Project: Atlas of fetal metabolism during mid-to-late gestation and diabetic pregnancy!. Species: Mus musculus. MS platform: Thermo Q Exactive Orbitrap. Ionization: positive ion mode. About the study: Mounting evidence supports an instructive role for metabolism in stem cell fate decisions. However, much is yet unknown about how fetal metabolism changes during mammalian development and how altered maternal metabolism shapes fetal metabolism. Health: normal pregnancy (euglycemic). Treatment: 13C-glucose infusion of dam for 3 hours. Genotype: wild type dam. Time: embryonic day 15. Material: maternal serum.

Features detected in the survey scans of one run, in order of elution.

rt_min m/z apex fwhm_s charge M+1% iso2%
20.10 129.9566 4.3e3 32 - - -
20.16 168.9456 2.6e5 171 - - -
20.16 212.0623 3.4e4 36 - - -
20.16 296.0504 1.3e4 149 - - -
20.16 480.8551 9.9e3 186 - - -
20.16 306.9272 8.5e3 185 - - -
20.16 362.0218 7.9e3 150 - - -
20.16 226.9036 6.8e3 107 - - -
20.16 118.0724 5.5e3 39 - - -
20.16 145.0492 4.0e3 18 - - -
20.16 188.1642 3.9e3 47 - - -
20.22 274.9093 3.5e4 150 - - -
20.22 212.1772 3.4e4 72 - - -
20.22 164.9296 2.1e4 153 - - -
20.22 212.0097 1.6e4 57 - - -
20.22 118.1202 5.6e3 155 - - -
20.22 266.9215 4.9e3 60 - - -
20.22 143.0699 4.7e3 144 - - -
20.22 128.9373 4.5e3 36 - - -
20.28 340.8807 1.2e4 132 - - -
20.28 466.8231 6.6e3 146 - - -
20.28 450.8494 6.2e3 103 - - -
20.28 424.8629 5.9e3 54 - - -
20.28 548.8630 5.5e3 40 - - -
20.28 402.0142 5.4e3 82 - - -
20.28 384.8786 5.3e3 96 - - -
20.34 296.9171 5.5e4 150 - - -
20.34 328.9089 1.1e4 128 - - -
20.34 396.8472 9.7e3 182 - - -
20.34 462.8186 5.2e3 132 - - -
20.40 234.9170 9.8e4 146 - - -
20.40 318.8990 3.7e4 132 - - -
20.40 484.8937 2.4e4 143 - - -
20.40 502.8369 9.4e3 179 - - -
20.40 402.8813 9.4e3 146 - - -
20.40 186.9115 9.1e3 128 - - -
20.40 312.9064 6.6e3 97 - - -
20.40 388.8464 5.2e3 36 - - -
20.40 566.7828 4.9e3 100 - - -
20.40 125.0960 4.5e3 43 - - -
20.46 274.9352 2.7e4 168 - - -
20.46 440.8363 8.2e3 210 - - -
20.46 400.8530 6.1e3 145 - - -
20.46 212.0777 6.1e3 50 - - -
20.46 648.8190 6.1e3 158 - - -
20.46 306.9010 5.5e3 93 - - -
20.46 187.1322 4.9e3 71 - - -
20.52 142.0052 2.5e4 276 - - -
20.52 180.9635 2.3e4 149 - - -
20.52 145.0185 2.2e4 335 - - -
20.52 526.8812 1.1e4 96 - - -
20.52 462.8544 6.3e3 128 - - -
20.52 288.1947 5.3e3 133 - - -
20.52 119.0855 4.3e3 39 - - -
20.58 212.0905 5.7e4 14 - - -
20.58 250.9323 1.9e4 135 - - -
20.58 358.9171 1.8e4 135 - - -
20.58 406.8861 1.3e4 153 - - -
20.58 212.9351 8.7e3 153 - - -
20.58 252.9275 8.0e3 157 - - -
20.58 544.8008 7.9e3 153 - - -
20.58 126.0546 7.6e3 29 - - -
20.58 524.8555 6.2e3 92 - - -
20.58 460.8189 5.9e3 191 - - -
20.58 486.8632 5.4e3 61 - - -
20.58 424.0219 4.4e3 50 - - -
20.58 91.0541 3.9e3 57 - - -
20.64 184.9609 1.7e4 160 - - -
20.64 300.8934 1.1e4 199 - - -
20.64 528.8258 6.2e3 114 - - -
20.64 159.9953 6.1e3 149 - - -
20.64 490.8683 4.8e3 64 - - -
20.64 186.1233 4.5e3 64 - - -
20.70 140.9712 6.0e4 171 - - -
20.70 212.0118 3.3e4 153 - - -
20.70 189.1784 4.0e3 21 - - -
20.70 189.1480 4.0e3 32 - - -
20.76 366.8651 7.1e3 168 - - -
20.76 101.0599 5.6e3 294 - - -
20.76 463.1451 5.0e3 266 - - -
20.76 522.8196 4.8e3 53 - - -
20.82 228.9504 1.9e4 163 - - -
20.82 262.9375 1.2e4 153 - - -
20.82 300.9087 5.1e3 78 - - -
20.82 110.0601 4.0e3 56 - - -
20.87 188.1752 3.7e4 113 - - -
20.87 218.9481 3.2e4 219 - - -
20.87 200.9501 5.8e3 85 - - -
20.87 279.0922 5.6e3 119 - - -
20.87 204.1591 5.3e3 56 - - -
20.87 159.1014 5.3e3 251 - - -
20.87 164.0242 5.0e3 119 - - -
20.87 371.0995 4.4e3 49 - - -
20.87 244.1169 4.2e3 42 - - -
20.93 422.8615 1.4e4 232 - - -
20.93 382.8405 7.8e3 196 - - -
20.93 226.0970 5.9e3 298 - - -
20.99 212.1310 2.0e4 28 - - -
20.99 146.9312 4.8e3 78 - - -
20.99 388.8021 4.1e3 25 - - -
21.04 378.8704 2.1e4 198 - - -
21.04 129.0908 9.5e3 392 - - -
21.04 322.9011 7.8e3 230 - - -
21.04 118.0725 4.9e3 70 - - -
21.04 316.8823 4.7e3 70 - - -
21.10 278.9113 1.1e4 212 - - -
21.10 356.0139 8.4e3 252 - - -
21.10 478.8291 5.7e3 109 - - -
21.10 80.9542 4.9e3 73 - - -
21.10 258.8514 4.0e3 32 - - -
21.16 156.9451 3.4e4 333 - - -
21.16 540.8295 5.5e3 112 - - -
21.16 108.0445 4.4e3 24 - - -
21.16 175.9692 4.1e3 31 - - -
21.16 277.1981 3.9e3 25 - - -
21.22 312.0243 6.7e3 223 - - -
21.22 560.7750 5.0e3 88 - - -
21.22 125.0960 4.7e3 91 - - -
21.22 216.9239 4.7e3 77 - - -
21.22 421.1717 4.5e3 77 - - -
21.28 438.8372 1.9e4 163 - - -
21.28 182.9485 6.2e3 127 - - -
21.28 284.8366 5.9e3 70 - - -
21.28 95.0606 4.8e3 91 - - -
21.28 168.0958 4.5e3 91 - - -
21.28 556.8030 4.1e3 46 - - -
21.34 163.0290 2.2e4 294 - - -
21.34 196.8773 1.0e4 74 - - -
21.34 316.8676 8.5e3 224 - - -
21.34 538.7953 5.0e3 66 - - -
21.34 89.1077 4.4e3 77 - - -
21.40 212.1274 3.7e4 101 - - -
21.40 172.9190 8.3e3 81 - - -
21.40 322.8569 7.1e3 56 - - -
21.40 218.8651 5.7e3 53 - - -
21.40 476.7924 5.4e3 63 - - -
21.40 298.8123 4.8e3 32 - - -
21.46 212.1757 3.9e4 120 - - -
21.46 212.0513 1.0e4 28 - - -
21.51 176.8748 4.8e4 63 - - -
21.51 394.8446 1.4e4 80 - - -
21.51 235.9561 1.3e4 94 - - -
21.51 212.0720 8.1e3 84 - - -
21.51 84.0448 5.9e3 312 - - -
21.51 315.1484 4.2e3 38 - - -
21.58 234.9220 1.6e4 141 - - -
21.58 454.8113 1.3e4 84 - - -
21.58 178.8729 1.0e4 63 - - -
21.58 157.9791 7.2e3 119 - - -
21.58 96.9279 5.9e3 56 - - -
21.58 174.8955 5.7e3 46 - - -
21.58 294.9010 5.0e3 73 - - -
21.58 117.1387 4.4e3 66 - - -
21.63 158.9216 1.5e4 126 - - -
21.63 372.8617 6.8e3 53 - - -
21.63 198.1119 4.1e3 42 - - -
21.63 108.0808 3.8e3 38 - - -
21.69 212.0622 3.6e4 31 - - -
21.69 228.0060 1.0e4 248 - - -
21.69 406.8498 8.1e3 59 - - -
21.69 291.9302 5.0e3 42 - - -
21.75 356.8882 2.0e4 98 - - -
21.75 450.8389 6.6e3 35 - - -
21.81 312.8989 2.1e4 88 - - -
21.81 316.8957 6.5e3 80 - - -
21.87 119.0395 1.3e5 304 - - -
21.87 289.9330 3.4e4 84 - - -
21.87 102.0552 2.8e4 384 - - -
21.87 390.8758 2.5e4 97 - - -
21.87 434.8654 2.2e4 100 - - -
21.87 211.9565 1.9e4 88 - - -
21.87 290.9169 1.6e4 77 - - -
21.87 212.1378 1.2e4 67 - - -
21.87 212.9402 1.1e4 91 - - -
21.87 137.0246 4.5e3 48 - - -
21.92 142.0262 2.3e4 258 - - -
21.92 367.9100 2.1e4 80 - - -
21.92 162.0702 1.4e4 357 - - -
21.92 400.8783 1.0e4 119 - - -
21.92 391.9097 7.3e3 59 - - -
21.92 416.8541 5.2e3 59 - - -
21.92 298.8980 4.3e3 39 - - -
21.92 219.0261 3.9e3 28 - - -
21.92 175.9895 3.4e3 21 - - -
21.98 212.1351 1.1e4 38 - - -
21.98 242.1571 6.6e3 183 - - -
21.98 554.8112 6.3e3 66 - - -
21.98 194.9422 4.4e3 42 - - -
21.98 206.1384 3.9e3 32 - - -
21.98 338.8772 3.9e3 24 - - -
21.98 369.9071 3.8e3 28 - - -
22.04 120.0235 1.7e4 314 - - -
22.04 196.9664 1.6e4 200 - - -
22.04 139.0291 1.2e4 240 - - -
22.04 394.8729 9.6e3 73 - - -
22.04 313.9326 7.7e3 77 - - -
22.04 150.0757 6.0e3 280 - - -
22.04 96.0238 4.8e3 73 - - -
22.10 212.0593 3.5e4 28 - - -
22.10 95.0398 1.6e4 154 - - -
22.10 368.8937 5.1e3 49 - - -
22.10 116.1070 5.0e3 237 - - -
22.10 331.9430 4.5e3 35 - - -
22.16 225.1223 4.1e3 56 - - -
22.21 219.9822 3.9e4 211 - - -
22.21 275.9425 8.6e3 136 - - -
22.21 200.9315 7.7e3 62 - - -
22.21 316.9900 6.2e3 56 - - -
22.21 144.0426 6.1e3 251 - - -
22.21 251.9925 5.9e3 56 - - -
22.21 145.0491 5.4e3 122 - - -
22.21 235.1166 4.2e3 73 - - -
22.21 221.0735 3.7e3 28 - - -
22.27 173.0165 4.4e4 90 - - -
22.27 198.0004 4.3e4 137 - - -
22.27 233.9670 2.6e4 85 - - -
22.27 195.9767 1.9e4 108 - - -
22.27 216.0473 1.8e4 87 - - -
22.27 156.0023 1.6e4 69 - - -
22.27 162.0449 1.0e4 283 - - -
22.27 352.9702 8.9e3 92 - - -
22.27 155.9898 8.9e3 90 - - -
22.27 552.8347 7.2e3 77 - - -
22.27 138.0702 7.1e3 219 - - -
22.27 275.9557 6.4e3 63 - - -
22.27 437.8943 6.2e3 38 - - -
22.27 260.9422 6.0e3 52 - - -
22.27 178.9925 5.1e3 31 - - -
22.27 355.9448 5.0e3 27 - - -
22.27 210.0607 4.7e3 52 - - -
22.27 252.9901 4.5e3 38 - - -
22.27 244.1168 4.4e3 55 - - -
22.33 197.0164 1.0e5 104 - - -
22.33 296.9250 2.9e4 197 - - -
22.33 121.0188 2.7e4 272 - - -
22.33 340.9145 2.1e4 200 - - -
22.33 199.9796 1.5e4 73 - - -
22.33 180.0023 1.1e4 66 - - -
22.33 274.9586 1.0e4 65 - - -
22.33 222.9455 9.5e3 147 - - -
22.33 468.8530 9.0e3 99 - - -
22.33 282.9241 8.0e3 84 - - -
22.33 118.0055 7.0e3 230 - - -
22.33 277.9685 6.8e3 48 - - -
22.33 223.9793 6.7e3 66 - - -
22.33 308.0897 6.0e3 73 - - -
22.33 360.9011 5.4e3 56 - - -
22.33 188.0239 5.3e3 94 - - -
22.33 275.9925 4.9e3 17 - - -
22.33 295.9661 4.5e3 28 - - -
22.33 338.8933 4.2e3 17 - - -
22.39 250.9933 5.8e4 79 - - -
22.39 346.9807 5.4e4 75 1 15 11
22.39 195.9824 4.5e4 182 - - -
22.39 174.0005 4.4e4 87 - - -
22.39 274.9430 2.6e4 79 - - -
22.39 277.9566 1.9e4 78 - - -
22.39 300.9219 1.8e4 80 - - -
22.39 178.9682 1.6e4 154 - - -
22.39 240.0472 9.2e3 151 - - -
22.39 174.0129 8.9e3 63 - - -
22.39 257.9666 8.7e3 116 - - -
22.39 384.9039 8.0e3 197 - - -
22.39 129.0657 7.5e3 304 - - -
22.39 450.0090 7.4e3 92 - - -
22.39 157.0856 7.2e3 315 - - -
22.39 102.0131 7.1e3 298 - - -
22.39 278.9268 6.1e3 165 - - -
22.39 445.0536 4.6e3 28 - - -
22.39 524.8556 4.3e3 17 - - -
22.39 511.9001 4.3e3 14 - - -
22.44 273.9591 8.9e4 83 - - -
22.44 274.9932 4.0e4 79 - - -
22.44 251.9773 3.1e4 82 - - -
22.44 294.0241 1.3e4 85 - - -
22.44 538.8376 8.8e3 68 - - -
22.44 235.9769 5.5e3 41 - - -
22.44 239.0132 5.3e3 35 - - -
22.44 198.0161 4.9e3 48 - - -
22.44 572.8248 4.8e3 28 - - -
22.44 454.8677 4.6e3 21 - - -
22.44 379.8987 4.5e3 17 - - -
22.44 88.0582 3.6e3 42 - - -
22.50 351.9361 6.2e4 75 1 15 8
22.50 269.0037 2.8e4 58 - - -
22.50 142.9478 2.5e4 238 - - -
22.50 130.0497 1.1e4 354 - - -
22.50 182.0285 7.6e3 87 - - -
22.50 458.8843 6.7e3 45 - - -
22.50 375.9020 5.7e3 34 - - -
22.50 308.9986 5.4e3 34 - - -
22.50 134.0445 4.1e3 59 - - -
22.56 418.8916 3.4e4 75 - - -
22.56 135.0664 1.7e4 347 - - -
22.56 313.9537 6.5e3 41 - - -
22.61 76.0398 2.2e4 325 - - -
22.61 373.9438 2.0e4 88 - - -
22.61 234.9171 1.8e4 27 - - -
22.61 166.9745 1.7e4 67 - - -
22.61 198.0966 1.3e4 338 - - -
22.61 296.9170 8.9e3 20 - - -
22.67 212.0327 1.9e4 81 - - -
22.67 318.9376 1.8e4 53 - - -
22.67 126.0524 1.6e4 44 - - -
22.67 536.8611 1.1e4 51 - - -
22.67 340.0401 1.1e4 33 - - -
22.67 293.2212 1.0e4 33 - - -
22.67 240.9177 6.9e3 17 - - -
22.67 149.0594 6.6e3 334 - - -
22.72 290.2679 7.5e4 43 1 17 -
22.72 432.2365 7.1e4 67 1 25 -
22.72 257.1525 5.5e4 156 - - -
22.72 256.0581 5.0e4 60 - - -
22.72 374.9020 4.0e4 68 - - -
22.72 415.2099 4.0e4 63 1 24 -
22.72 278.2105 3.9e4 63 - - -
22.72 212.0861 3.4e4 158 - - -
22.72 378.8993 3.4e4 71 - - -
22.72 224.2003 3.1e4 30 - - -
22.72 284.1958 2.9e4 247 - - -
22.72 452.8791 2.8e4 54 - - -
22.72 295.2370 2.3e4 30 - - -
22.72 202.0681 2.1e4 44 - - -
22.72 288.2523 1.9e4 63 - - -
22.72 332.2782 1.8e4 63 - - -
22.72 258.2419 1.7e4 63 - - -
22.72 318.2991 1.5e4 36 - - -
22.72 315.2518 1.5e4 67 - - -
22.72 244.2262 1.4e4 36 - - -
22.72 339.2629 1.3e4 17 - - -
22.72 216.1953 1.3e4 33 - - -
22.72 353.2652 1.1e4 17 - - -
22.72 262.2369 1.1e4 50 - - -
22.72 330.2162 1.1e4 60 - - -
22.72 447.9115 1.0e4 17 - - -
22.72 310.2001 9.1e3 60 - - -
22.72 432.8845 8.9e3 36 - - -
22.72 161.0957 8.8e3 74 - - -
22.72 449.9103 8.7e3 13 - - -
22.72 428.2742 8.6e3 23 - - -
22.72 220.9244 8.6e3 68 - - -
22.72 230.2106 8.6e3 63 - - -
22.72 352.9195 8.3e3 51 - - -
22.72 275.9772 7.3e3 116 - - -
22.72 342.1686 6.2e3 304 - - -
22.78 228.1952 1.2e5 71 1 14 -
22.78 237.1954 9.7e4 67 1 17 -
22.78 249.1954 6.9e4 27 1 18 -
22.78 212.0619 4.9e4 40 - - -
22.78 238.1794 4.8e4 63 - - -
22.78 117.0699 4.3e4 33 - - -
22.78 122.0811 3.8e4 357 - - -
22.78 297.9591 3.7e4 99 - - -
22.78 200.2005 2.3e4 43 - - -
22.78 172.1691 2.2e4 27 - - -
22.78 272.2575 2.1e4 63 - - -
22.78 313.9821 2.0e4 78 - - -
22.78 681.9020 1.4e4 26 - - -
22.78 222.1484 1.3e4 33 - - -
22.78 212.1366 1.2e4 40 - - -
22.78 174.1485 1.1e4 71 - - -
22.78 267.2056 1.1e4 30 - - -
22.78 203.0522 9.9e3 47 - - -
22.78 246.1956 9.7e3 13 - - -
22.78 219.0982 9.5e3 13 - - -
22.78 126.0548 9.4e3 122 - - -
22.78 300.2885 9.0e3 64 - - -
22.78 234.1846 8.9e3 60 - - -
22.78 218.9357 8.8e3 33 - - -
22.78 306.2989 8.6e3 60 - - -
22.78 294.2053 8.6e3 17 - - -
22.78 316.1872 7.7e3 36 - - -
22.78 268.1897 7.2e3 20 - - -
22.78 313.1891 7.1e3 60 - - -
22.78 204.1592 6.7e3 97 - - -
22.84 212.0142 4.7e4 20 - - -
22.84 338.3404 3.9e4 36 1 25 -
22.84 250.1794 3.6e4 43 - - -
22.84 375.9360 3.4e4 67 - - -
22.84 212.1050 3.4e4 182 - - -
22.84 213.0937 2.3e4 78 - - -
22.84 210.1849 1.9e4 64 - - -
22.84 545.9969 1.6e4 53 - - -
22.84 406.2209 1.6e4 60 - - -
22.84 220.1690 1.4e4 33 - - -
22.84 225.1953 1.3e4 67 - - -
22.84 212.0732 1.1e4 57 - - -
22.84 212.1081 1.1e4 333 - - -
22.84 261.1587 1.1e4 64 - - -
22.84 256.9826 1.0e4 92 - - -
22.84 181.1331 9.7e3 26 - - -
22.84 257.2660 9.4e3 74 - - -
22.84 212.1110 8.7e3 178 - - -
22.84 445.1635 8.7e3 67 - - -
22.84 122.0964 8.5e3 57 - - -
22.84 278.9024 7.5e3 23 - - -
22.84 162.0910 7.1e3 64 - - -
22.84 249.1843 6.9e3 20 - - -
22.84 331.1722 6.9e3 47 - - -
22.89 209.0683 7.3e4 158 1 10 -
